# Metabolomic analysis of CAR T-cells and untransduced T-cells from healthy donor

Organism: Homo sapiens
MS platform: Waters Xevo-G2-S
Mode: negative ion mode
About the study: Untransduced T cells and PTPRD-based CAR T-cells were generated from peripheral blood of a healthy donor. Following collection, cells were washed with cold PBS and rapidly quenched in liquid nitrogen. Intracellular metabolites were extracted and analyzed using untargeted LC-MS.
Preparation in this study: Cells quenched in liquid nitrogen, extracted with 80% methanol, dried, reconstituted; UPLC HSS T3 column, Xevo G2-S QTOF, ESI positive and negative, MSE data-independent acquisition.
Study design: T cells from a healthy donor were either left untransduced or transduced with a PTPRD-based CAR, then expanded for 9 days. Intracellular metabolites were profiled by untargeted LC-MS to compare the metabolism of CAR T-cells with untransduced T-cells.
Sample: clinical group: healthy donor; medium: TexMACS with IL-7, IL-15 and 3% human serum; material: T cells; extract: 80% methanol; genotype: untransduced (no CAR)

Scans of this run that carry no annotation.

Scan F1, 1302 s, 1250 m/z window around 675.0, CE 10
Mass,I(rel)
97.0,23.34
99.9,27.95
113.0,16.44
116.9,14.18
118.9,25.83
131.0,27.61
134.1,13.23
136.9,14.97
137.0,21.63
139.0,38.77
147.0,21.30
147.9,44.63
148.9,15.83
149.9,18.90
150.9,12.06
151.9,14.33
175.0,46.58
178.9,18.41
185.0,13.16
196.9,23.06
198.9,22.72
207.9,54.88
208.9,16.08
214.9,18.18
216.9,25.22
225.9,74.17
226.9,21.23
227.9,17.54
243.9,100.00
244.9,14.33
274.9,14.94
286.9,16.16
292.8,28.56
303.9,29.10
304.9,14.12
558.9,18.24

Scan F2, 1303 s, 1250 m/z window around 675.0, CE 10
Mass,I(rel)
79.0,14.11
97.0,22.08
99.9,31.45
113.0,18.18
116.9,17.05
118.9,28.25
131.0,31.15
134.1,12.62
136.9,33.42
138.9,38.75
147.0,24.80
147.9,47.95
148.9,14.38
149.9,19.29
175.0,46.46
178.9,21.89
185.0,13.57
196.9,20.35
198.9,19.98
207.9,49.78
208.9,16.10
214.9,18.54
216.9,24.83
225.9,75.44
226.9,21.25
227.9,20.64
243.9,100.00
244.9,13.82
245.9,19.03
274.9,16.09
286.9,16.33
292.8,28.61
303.9,32.52
304.9,14.17
309.8,14.33
558.9,19.67

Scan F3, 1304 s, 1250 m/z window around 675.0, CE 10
Mass,I(rel)
79.0,13.45
97.0,20.70
99.9,31.23
113.0,19.86
116.9,13.89
118.9,24.69
131.0,31.30
136.9,13.62
137.0,23.32
139.0,38.77
147.0,23.16
147.9,46.46
148.9,13.83
149.9,18.40
151.9,13.78
175.0,45.12
178.9,19.60
185.0,13.84
196.9,21.20
198.9,21.23
207.9,57.03
214.9,18.66
216.9,27.56
225.9,74.41
226.9,22.79
227.9,14.43
243.9,100.00
244.9,14.90
245.9,14.04
274.9,15.19
286.9,14.33
292.8,27.22
303.9,30.27
304.9,13.31
309.8,13.87
558.9,18.74

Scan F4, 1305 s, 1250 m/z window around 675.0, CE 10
Mass,I(rel)
79.0,15.36
97.0,19.48
99.9,29.69
113.0,18.55
116.9,15.72
118.9,27.93
131.0,32.86
134.1,12.10
136.9,33.01
139.0,36.84
147.0,24.01
147.9,42.77
148.9,14.84
149.9,19.51
175.0,48.83
178.9,21.70
196.9,20.12
198.9,20.28
207.9,58.06
208.9,14.48
214.9,20.23
216.9,23.91
225.9,79.25
226.9,20.24
227.9,14.72
243.9,100.00
244.9,13.53
245.9,18.68
274.9,16.28
286.9,17.66
292.8,31.03
303.9,30.86
304.9,13.85
309.8,12.56
339.9,13.01
558.9,17.16

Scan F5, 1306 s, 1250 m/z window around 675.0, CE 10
Mass,I(rel)
97.0,22.06
99.9,32.06
113.0,21.46
116.9,15.09
118.9,31.52
131.0,31.20
136.9,13.66
137.0,20.89
139.0,43.68
140.9,13.57
147.0,25.46
147.9,45.53
148.9,15.34
149.9,22.33
150.9,13.38
151.9,14.17
175.0,50.05
178.9,18.44
196.9,21.84
198.9,23.18
207.9,56.54
208.9,14.70
214.9,18.92
216.9,27.44
225.9,79.59
226.9,21.24
227.9,18.54
243.9,100.00
244.9,14.92
245.9,14.40
274.9,15.94
286.9,18.16
292.8,31.01
303.9,33.06
309.8,13.07
558.9,16.53

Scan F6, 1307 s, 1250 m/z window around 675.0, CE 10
Mass,I(rel)
79.0,15.36
97.0,20.37
99.9,29.64
113.0,18.66
116.9,13.18
118.9,29.83
131.0,29.05
134.1,13.77
136.9,13.23
137.0,23.11
139.0,38.75
147.0,21.97
147.9,46.31
148.9,15.06
149.9,18.25
175.0,48.68
178.9,22.96
185.0,13.00
196.9,23.77
198.9,21.02
207.9,53.76
208.9,14.66
214.9,19.84
216.9,22.47
225.9,79.00
226.9,21.17
227.9,16.05
243.9,100.00
244.9,13.51
274.9,13.45
286.9,17.50
292.8,28.93
303.9,32.71
304.9,15.34
309.8,13.76
558.9,17.13

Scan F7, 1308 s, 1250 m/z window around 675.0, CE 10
Mass,I(rel)
79.0,13.07
97.0,18.36
99.9,30.47
113.0,18.93
116.9,15.25
118.9,27.69
131.0,29.79
134.1,12.33
136.9,33.25
138.9,34.23
147.0,27.34
147.9,44.02
148.9,16.33
149.9,21.25
151.9,13.62
175.0,51.71
178.9,19.20
196.9,21.80
198.9,22.78
207.9,50.10
208.9,13.24
214.9,17.99
216.9,25.17
225.9,73.88
226.9,21.47
227.9,17.61
243.9,100.00
244.9,12.76
245.9,16.14
274.9,14.48
286.9,15.60
292.8,27.95
303.9,30.05
304.9,13.43
339.9,12.90
558.9,19.30

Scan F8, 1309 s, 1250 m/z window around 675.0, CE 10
Mass,I(rel)
79.0,14.15
97.0,20.57
99.9,27.86
113.0,19.47
116.9,12.73
118.9,28.03
131.0,27.22
136.9,33.45
139.0,39.65
147.0,24.63
147.9,44.36
148.9,15.94
149.9,20.17
150.9,12.96
151.9,13.82
175.0,47.97
178.9,21.91
185.0,13.44
196.9,22.02
198.9,21.84
207.9,55.18
208.9,14.66
214.9,20.17
216.9,25.66
225.9,75.83
226.9,23.75
227.9,17.77
243.9,100.00
245.9,17.10
274.9,13.33
286.9,17.09
292.8,28.91
303.9,31.05
309.8,12.93
535.9,12.16
558.9,17.20

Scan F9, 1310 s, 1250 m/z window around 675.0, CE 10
Mass,I(rel)
79.0,16.52
97.0,19.85
99.9,28.32
113.0,19.62
116.9,15.34
118.9,29.52
131.0,30.20
134.1,12.93
136.9,31.91
139.0,43.36
147.0,24.18
147.9,47.07
148.9,14.79
149.9,21.67
151.9,12.79
175.0,48.05
178.9,20.54
196.9,23.79
198.9,21.04
207.9,56.20
208.9,14.51
214.9,17.57
216.9,28.86
225.9,72.12
226.9,19.62
227.9,15.83
243.9,100.00
244.9,14.66
245.9,16.80
274.9,14.73
286.9,15.49
292.8,29.25
303.9,28.69
304.9,12.70
309.8,13.21
558.9,15.66

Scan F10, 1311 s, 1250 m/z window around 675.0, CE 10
Mass,I(rel)
79.0,14.43
97.0,20.18
99.9,30.08
113.0,19.25
116.9,15.34
118.9,32.40
131.0,34.23
137.0,29.98
138.9,38.21
147.0,27.76
147.9,46.83
148.9,16.82
149.9,21.14
151.9,15.49
175.0,48.14
178.9,20.98
196.9,22.64
198.9,23.47
207.9,57.23
208.9,16.64
214.9,17.36
216.9,25.71
225.9,76.46
226.9,20.03
227.9,17.85
243.9,100.00
244.9,14.00
245.9,15.20
274.9,14.88
286.9,15.65
292.8,32.47
303.9,34.16
304.9,15.77
309.8,14.00
339.9,14.79
558.9,17.75

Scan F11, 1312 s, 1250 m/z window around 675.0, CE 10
Mass,I(rel)
79.0,14.03
97.0,23.61
99.9,31.98
113.0,19.64
116.9,15.43
118.9,28.71
131.0,30.57
136.9,34.79
139.0,35.67
147.0,25.95
147.9,49.56
148.9,14.97
149.9,20.84
151.9,15.21
175.0,50.83
178.9,19.75
180.9,12.24
196.9,26.05
198.9,22.95
207.9,52.83
208.9,13.79
214.9,17.75
216.9,28.03
225.9,73.19
226.9,21.13
227.9,14.28
243.9,100.00
244.9,13.78
245.9,12.83
274.9,18.99
286.9,15.53
292.8,28.52
303.9,34.06
304.9,14.15
309.8,13.72
558.9,18.07

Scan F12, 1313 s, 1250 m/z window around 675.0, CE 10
Mass,I(rel)
79.0,14.11
97.0,20.39
99.9,28.44
113.0,20.89
116.9,13.34
118.9,24.49
131.0,31.13
136.9,12.95
137.0,27.42
139.0,33.86
147.0,24.85
147.9,40.89
148.9,11.91
149.9,20.76
151.9,12.18
175.0,45.97
178.9,16.75
196.9,20.28
198.9,22.96
207.9,50.98
208.9,11.83
214.9,18.07
216.9,24.41
225.9,77.64
226.9,19.48
243.9,100.00
244.9,12.67
245.9,16.38
274.9,13.43
286.9,16.64
292.8,27.03
303.9,30.79
304.9,13.77
309.8,12.79
339.9,12.10
558.9,15.50

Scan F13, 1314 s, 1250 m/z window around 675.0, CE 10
Mass,I(rel)
97.0,20.54
99.9,29.39
113.0,19.13
116.9,13.96
118.9,31.45
131.0,31.57
136.9,34.16
139.0,37.79
140.9,12.78
147.0,23.94
147.9,44.21
148.9,15.69
149.9,20.01
151.9,13.50
175.0,50.20
178.9,17.69
185.0,14.25
196.9,25.76
198.9,21.08
207.9,56.30
208.9,13.37
214.9,19.71
216.9,25.93
225.9,77.00
226.9,19.54
227.9,16.39
243.9,100.00
244.9,12.71
245.9,16.85
274.9,17.80
286.9,16.14
292.8,25.68
303.9,30.37
304.9,14.26
309.8,12.96
558.9,16.97

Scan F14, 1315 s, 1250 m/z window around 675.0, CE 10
Mass,I(rel)
79.0,13.12
97.0,18.99
99.9,28.05
113.0,19.93
116.9,12.77
118.9,29.74
131.0,29.91
136.9,33.84
138.9,39.16
147.0,24.85
147.9,45.36
148.9,15.64
149.9,20.43
151.9,13.81
175.0,49.34
178.9,21.88
185.0,13.64
196.9,22.42
198.9,21.31
207.9,53.52
208.9,15.84
214.9,19.74
216.9,29.08
225.9,75.05
226.9,22.41
227.9,18.90
243.9,100.00
244.9,12.95
245.9,13.50
274.9,17.27
286.9,15.71
292.8,28.10
303.9,33.28
304.9,13.79
309.8,12.66
558.9,17.87

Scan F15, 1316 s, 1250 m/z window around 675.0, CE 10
Mass,I(rel)
97.0,19.24
99.9,26.03
113.0,22.07
116.9,13.24
118.9,30.30
131.0,28.71
134.1,13.22
136.9,19.45
137.0,18.30
139.0,40.72
147.0,28.00
147.9,44.17
148.9,15.38
149.9,22.27
175.0,49.05
178.9,19.84
185.0,13.81
196.9,24.65
198.9,20.34
207.9,52.78
208.9,14.70
214.9,19.46
216.9,29.20
225.9,79.69
226.9,21.45
227.9,16.88
243.9,100.00
244.9,13.38
245.9,15.89
274.9,15.92
286.9,16.71
292.8,27.08
303.9,32.50
304.9,13.85
309.8,13.75
558.9,18.31

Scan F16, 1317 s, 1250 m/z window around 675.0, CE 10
Mass,I(rel)
79.0,12.66
97.0,18.33
99.9,28.27
113.0,18.49
116.9,12.87
118.9,27.34
131.0,31.74
136.9,31.52
139.0,37.08
140.9,12.54
147.0,23.17
147.9,44.17
148.9,14.65
149.9,18.41
151.9,14.33
175.0,47.75
178.9,18.96
185.0,12.51
196.9,22.09
198.9,22.92
207.9,51.27
208.9,14.12
214.9,19.96
216.9,23.82
225.9,70.65
226.9,21.18
227.9,18.37
243.9,100.00
244.9,12.88
245.9,16.86
274.9,13.33
286.9,16.77
292.8,26.51
303.9,28.98
304.9,13.10
558.9,16.78

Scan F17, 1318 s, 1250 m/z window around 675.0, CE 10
Mass,I(rel)
79.0,14.20
97.0,15.20
99.9,26.98
113.0,21.89
116.9,14.88
118.9,28.37
131.0,33.01
134.1,12.94
136.9,27.17
139.0,43.33
147.0,23.16
147.9,42.04
148.9,14.49
149.9,21.57
151.9,13.94
175.0,47.39
178.9,18.82
185.0,13.81
196.9,22.68
198.9,25.34
207.9,51.17
214.9,21.44
216.9,25.56
225.9,74.66
226.9,20.84
227.9,20.26
243.9,100.00
245.9,17.50
274.9,16.96
286.9,15.49
292.8,27.61
303.9,33.13
304.9,13.70
309.8,14.22
339.9,13.77
558.9,17.53

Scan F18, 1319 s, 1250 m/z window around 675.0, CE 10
Mass,I(rel)
79.0,14.49
97.0,18.01
99.9,29.57
113.0,19.09
116.9,14.87
118.9,30.47
131.0,32.25
136.9,32.81
139.0,39.92
147.0,24.43
147.9,45.73
148.9,15.59
149.9,20.32
151.9,13.57
175.0,47.97
178.9,21.41
185.0,14.98
196.9,23.93
198.9,23.72
207.9,52.69
208.9,15.95
214.9,19.26
216.9,26.22
225.9,71.78
226.9,24.05
227.9,12.68
243.9,100.00
244.9,14.43
245.9,15.17
274.9,15.86
286.8,15.69
292.8,22.71
303.9,32.08
304.9,14.94
339.9,13.38
558.9,16.32
